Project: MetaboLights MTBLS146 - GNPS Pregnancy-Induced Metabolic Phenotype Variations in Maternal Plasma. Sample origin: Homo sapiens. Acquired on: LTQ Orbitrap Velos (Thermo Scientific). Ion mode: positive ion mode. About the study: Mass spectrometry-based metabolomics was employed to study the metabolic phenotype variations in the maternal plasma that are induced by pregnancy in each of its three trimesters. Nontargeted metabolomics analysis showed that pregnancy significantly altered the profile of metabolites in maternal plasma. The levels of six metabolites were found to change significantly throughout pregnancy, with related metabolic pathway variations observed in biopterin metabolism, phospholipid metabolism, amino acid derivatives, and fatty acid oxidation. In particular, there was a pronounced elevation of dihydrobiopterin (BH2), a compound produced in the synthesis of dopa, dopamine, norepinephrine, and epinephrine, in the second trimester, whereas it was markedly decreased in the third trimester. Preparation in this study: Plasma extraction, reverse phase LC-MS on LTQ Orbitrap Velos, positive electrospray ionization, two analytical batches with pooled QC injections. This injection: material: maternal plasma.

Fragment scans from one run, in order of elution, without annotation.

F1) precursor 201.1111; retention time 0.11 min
<mz_values>101.1151 111.1183 129.1040 147.0950 153.0840 155.1206 157.0038 165.1573 168.9977 173.1100 183.1005</mz_values>
<intensity_values>37 289 973 63 22 29 60 24 124 30 999</intensity_values>

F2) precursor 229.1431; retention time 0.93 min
<mz_values>111.1383 129.1029 141.1765 147.0997 193.1840 197.1351 211.1806</mz_values>
<intensity_values>61 351 52 413 123 29 999</intensity_values>

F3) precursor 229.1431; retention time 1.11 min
<mz_values>101.1346 111.1274 129.1021 141.0959 147.1028 193.1426 196.9857 211.1345</mz_values>
<intensity_values>23 64 348 31 400 131 22 999</intensity_values>

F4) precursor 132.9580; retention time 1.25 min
<mz_values>73.0209 86.0981 87.0155 88.0109 88.9490 91.1260 97.0707 100.9892 105.0320 114.9634</mz_values>
<intensity_values>25 53 109 66 999 30 38 79 125 94</intensity_values>

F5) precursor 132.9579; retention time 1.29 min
<mz_values>87.0481 88.0832 88.9902 89.9757 91.1295 97.0495 101.0133 105.0757 115.0248</mz_values>
<intensity_values>95 70 999 25 30 39 80 120 102</intensity_values>

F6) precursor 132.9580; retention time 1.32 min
<mz_values>73.0708 86.9993 88.0635 88.9596 90.0078 91.0929 97.0280 101.0046 105.0803 114.9526</mz_values>
<intensity_values>20 89 57 999 27 39 35 78 119 102</intensity_values>

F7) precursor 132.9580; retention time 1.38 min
<mz_values>87.0828 88.0711 88.9805 97.1273 101.0361 105.0818 115.0172</mz_values>
<intensity_values>112 52 999 41 85 117 116</intensity_values>

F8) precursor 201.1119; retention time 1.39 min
<mz_values>101.1108 111.0886 129.0698 147.0868 153.1100 155.0047 157.0024 165.0972 168.9906 173.1626 183.0948</mz_values>
<intensity_values>42 300 938 63 23 35 42 22 123 28 999</intensity_values>

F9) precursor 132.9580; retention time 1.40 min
<mz_values>73.0710 87.0385 88.0632 89.0087 90.0691 101.0323 105.0754 115.0034</mz_values>
<intensity_values>21 99 70 999 26 71 121 103</intensity_values>

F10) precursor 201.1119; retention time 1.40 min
<mz_values>101.0981 111.0854 129.0968 147.0977 153.0747 154.9961 157.0367 165.1086 169.0285 173.1024 183.0960</mz_values>
<intensity_values>46 316 978 71 21 34 48 24 123 27 999</intensity_values>

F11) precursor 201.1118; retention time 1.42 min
<mz_values>101.1048 111.0877 129.0624 147.0640 153.1355 155.0733 157.0119 165.1772 169.0743 173.1538 183.0793</mz_values>
<intensity_values>44 306 988 72 21 27 49 30 110 26 999</intensity_values>

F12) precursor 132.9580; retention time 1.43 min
<mz_values>86.1206 87.0477 89.0027 89.9964 97.0317 101.0500 105.0888 115.0062</mz_values>
<intensity_values>52 85 999 25 49 53 109 111</intensity_values>

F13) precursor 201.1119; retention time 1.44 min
<mz_values>101.1123 111.1056 129.1111 147.0619 155.0261 157.0082 165.1858 169.0371 173.1042 183.1118</mz_values>
<intensity_values>38 308 928 64 33 52 26 114 25 999</intensity_values>

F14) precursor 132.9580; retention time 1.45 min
<mz_values>86.1047 87.0283 88.0295 88.9428 90.0099 97.1308 101.0157 105.0296 114.9614</mz_values>
<intensity_values>76 103 55 999 28 39 73 111 112</intensity_values>

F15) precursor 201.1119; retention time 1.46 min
<mz_values>101.1312 111.1122 129.1095 147.1022 155.0455 157.0165 165.1184 169.0294 173.0898 183.1243</mz_values>
<intensity_values>44 294 969 67 29 46 23 111 26 999</intensity_values>

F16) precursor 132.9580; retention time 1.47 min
<mz_values>87.0196 88.0168 88.9858 91.0366 96.9796 101.0199 105.0646 114.9914</mz_values>
<intensity_values>105 57 999 41 47 73 136 110</intensity_values>

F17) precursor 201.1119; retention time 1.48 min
<mz_values>101.1221 111.1327 129.1090 147.0843 155.0326 157.0514 169.0353 173.1704 183.1392</mz_values>
<intensity_values>43 301 956 60 33 42 105 24 999</intensity_values>

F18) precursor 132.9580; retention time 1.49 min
<mz_values>73.0427 87.0595 88.0587 88.9603 90.0073 97.0258 101.0466 105.0740 114.9619</mz_values>
<intensity_values>22 103 65 999 21 35 209 120 142</intensity_values>

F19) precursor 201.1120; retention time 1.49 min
<mz_values>101.1323 111.0859 129.0971 147.1081 155.0149 156.9871 165.1156 169.0362 173.0909 183.0856</mz_values>
<intensity_values>40 272 947 55 34 39 29 119 26 999</intensity_values>

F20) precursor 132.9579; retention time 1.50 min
<mz_values>87.0832 88.1054 88.9861 101.0643 105.0768 114.9982 119.0491</mz_values>
<intensity_values>51 32 431 999 56 105 27</intensity_values>

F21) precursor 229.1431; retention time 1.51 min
<mz_values>88.1181 101.1413 111.1131 129.1033 141.1240 147.0764 183.0311 185.0601 193.1178 197.0462 199.0232 201.0452 211.1349</mz_values>
<intensity_values>27 27 60 363 41 380 98 20 117 28 23 20 999</intensity_values>

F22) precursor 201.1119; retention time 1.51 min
<mz_values>101.0945 111.0824 129.0633 147.0493 155.0162 156.9120 157.9962 165.1672 168.9792 173.0635 183.0937</mz_values>
<intensity_values>46 281 945 71 47 45 24 25 125 34 999</intensity_values>

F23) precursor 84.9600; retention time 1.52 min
<mz_values>55.0738 57.0332 67.0581 72.0381</mz_values>
<intensity_values>85 999 615 35</intensity_values>

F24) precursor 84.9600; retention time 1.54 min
<mz_values>55.0218 57.0100 59.0739 67.0846 71.0584 73.0399</mz_values>
<intensity_values>28 999 229 649 992 138</intensity_values>

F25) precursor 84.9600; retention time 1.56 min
<mz_values>54.9579 57.0508 58.9580 67.0656 73.0181</mz_values>
<intensity_values>127 999 97 168 517</intensity_values>

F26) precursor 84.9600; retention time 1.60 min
<mz_values>56.2348 57.1379 67.1806 71.1286</mz_values>
<intensity_values>83 141 295 999</intensity_values>

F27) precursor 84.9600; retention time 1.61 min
<mz_values>55.1022 57.1656 67.0588 71.1215</mz_values>
<intensity_values>50 338 408 999</intensity_values>

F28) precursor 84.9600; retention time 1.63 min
<mz_values>54.9860 55.9783 57.2453 67.1143 71.1809</mz_values>
<intensity_values>126 63 53 330 999</intensity_values>

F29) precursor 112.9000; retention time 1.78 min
<mz_values>70.0447 81.0383 85.0972 87.0358</mz_values>
<intensity_values>999 180 735 237</intensity_values>

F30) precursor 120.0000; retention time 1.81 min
<mz_values>63.0687 74.1940 88.2156 100.9978 102.0363</mz_values>
<intensity_values>105 172 21 39 999</intensity_values>

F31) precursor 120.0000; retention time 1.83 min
<mz_values>63.1168 74.1081 89.0577 102.0495 103.1918</mz_values>
<intensity_values>27 551 82 999 128</intensity_values>

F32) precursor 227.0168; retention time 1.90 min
<mz_values>84.0892 110.0845 124.1060 129.0720 141.1490 158.9130 166.9880 168.1099 170.1499 181.0358 184.0189 195.1928 209.0600 209.9790</mz_values>
<intensity_values>135 20 74 143 70 422 999 50 27 23 162 29 163 253</intensity_values>

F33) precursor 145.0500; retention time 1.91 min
<mz_values>72.1068 84.1123 85.0092 99.0242 100.1185 102.0848 114.1137 115.1208 116.1072 127.0159 127.8952</mz_values>
<intensity_values>77 92 68 288 40 304 383 279 96 999 35</intensity_values>

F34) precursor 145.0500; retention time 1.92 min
<mz_values>58.0368 87.0729 100.1389 115.1481 117.0162 126.9759 127.9021</mz_values>
<intensity_values>320 22 62 221 82 999 50</intensity_values>

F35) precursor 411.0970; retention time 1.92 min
<mz_values>211.1068 223.1248 283.2196 351.4151 381.1906 394.1437</mz_values>
<intensity_values>367 63 331 999 57 154</intensity_values>

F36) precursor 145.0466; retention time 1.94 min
<mz_values>85.1179 99.1202 110.0820 114.1152 115.1223 127.0671 128.1481</mz_values>
<intensity_values>45 364 21 213 50 999 142</intensity_values>

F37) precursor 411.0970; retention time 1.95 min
<mz_values>211.0757 223.1093 266.1235 283.1701 351.1803 368.1869 381.1852 394.1363</mz_values>
<intensity_values>742 131 27 735 999 34 199 364</intensity_values>

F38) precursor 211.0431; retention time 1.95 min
<mz_values>83.0858 151.0317 167.0286 168.1125 181.0579 193.0579 194.0214</mz_values>
<intensity_values>999 352 29 41 484 143 79</intensity_values>

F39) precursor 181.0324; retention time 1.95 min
<mz_values>83.0197 125.0624 135.1401 137.1679 138.0403 139.0762 149.0563 153.0817 163.1626 163.9793 172.1455</mz_values>
<intensity_values>999 26 65 51 311 38 49 161 109 36 36</intensity_values>

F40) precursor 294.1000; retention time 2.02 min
<mz_values>132.0959 133.1109 160.0992 161.0848 247.1159 248.1414</mz_values>
<intensity_values>171 128 928 999 42 149</intensity_values>
